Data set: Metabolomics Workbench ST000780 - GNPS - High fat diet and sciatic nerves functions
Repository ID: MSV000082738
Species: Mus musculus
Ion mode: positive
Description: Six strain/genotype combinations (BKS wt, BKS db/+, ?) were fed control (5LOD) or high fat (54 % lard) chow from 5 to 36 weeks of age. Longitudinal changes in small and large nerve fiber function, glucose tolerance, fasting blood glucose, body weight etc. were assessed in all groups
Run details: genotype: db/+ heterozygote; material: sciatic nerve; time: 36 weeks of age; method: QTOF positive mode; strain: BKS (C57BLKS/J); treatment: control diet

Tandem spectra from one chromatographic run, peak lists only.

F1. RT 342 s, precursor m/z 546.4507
[546.4543,93], [511.3928,12], [466.4084,6], [447.3624,12], [427.0134,39], [313.2820,31], [193.0331,10], [100.1133,100], [83.0993,5], [83.0875,9]

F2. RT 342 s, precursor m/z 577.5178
[577.5197,100], [575.6866,2], [239.2349,1], [195.0370,31], [135.1194,1], [121.1039,2], [116.9690,4]

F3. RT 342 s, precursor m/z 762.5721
[704.5213,11], [621.4876,11], [577.5191,100]

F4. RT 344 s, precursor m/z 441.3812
[424.4171,10], [383.3285,29], [383.3021,22], [381.0173,9], [364.1905,9], [153.0064,8], [135.0821,8], [59.0629,100]

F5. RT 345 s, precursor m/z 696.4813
[679.4562,100], [545.3876,7], [411.3172,6], [196.0369,5], [195.0357,18], [184.0722,5], [133.0647,4], [119.0850,18]

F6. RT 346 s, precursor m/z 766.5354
[749.5273,8], [623.5018,11], [577.5182,100]

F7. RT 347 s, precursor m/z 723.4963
[723.4984,100], [721.1976,3], [706.5367,3], [705.5616,1], [625.4935,1], [597.4927,13], [582.5247,4], [582.4955,2], [576.5092,2], [575.5027,5], [551.5132,6], [551.4906,3], [540.4625,2], [308.2892,2], [247.2477,1], [195.0415,1], [186.0837,2], [185.0698,1], [184.0741,10], [148.9991,4], [103.0920,1], [86.0997,1]

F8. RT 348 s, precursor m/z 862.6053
[804.5526,100], [677.5469,45], [184.0731,11]

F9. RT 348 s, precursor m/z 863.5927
[805.5547,100], [804.5439,7], [678.5508,40], [677.5458,6], [603.5327,42], [184.0727,10]

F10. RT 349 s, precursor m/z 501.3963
[501.3925,21], [483.4137,4], [483.3853,100], [409.3635,13], [341.3062,36], [217.1292,6], [199.1093,4], [117.0383,30]

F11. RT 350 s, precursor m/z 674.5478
[674.5543,74], [657.5532,7], [657.4953,7], [639.5563,13], [639.5002,4], [621.5353,12], [512.5084,100], [499.4111,6], [494.4933,81], [476.4856,4], [355.2858,6], [341.3165,13], [284.3006,8], [266.2885,4], [228.2308,11]

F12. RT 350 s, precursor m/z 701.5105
[602.4644,7], [584.4547,8], [575.5044,28], [472.4003,15], [471.3986,7], [184.0737,100]
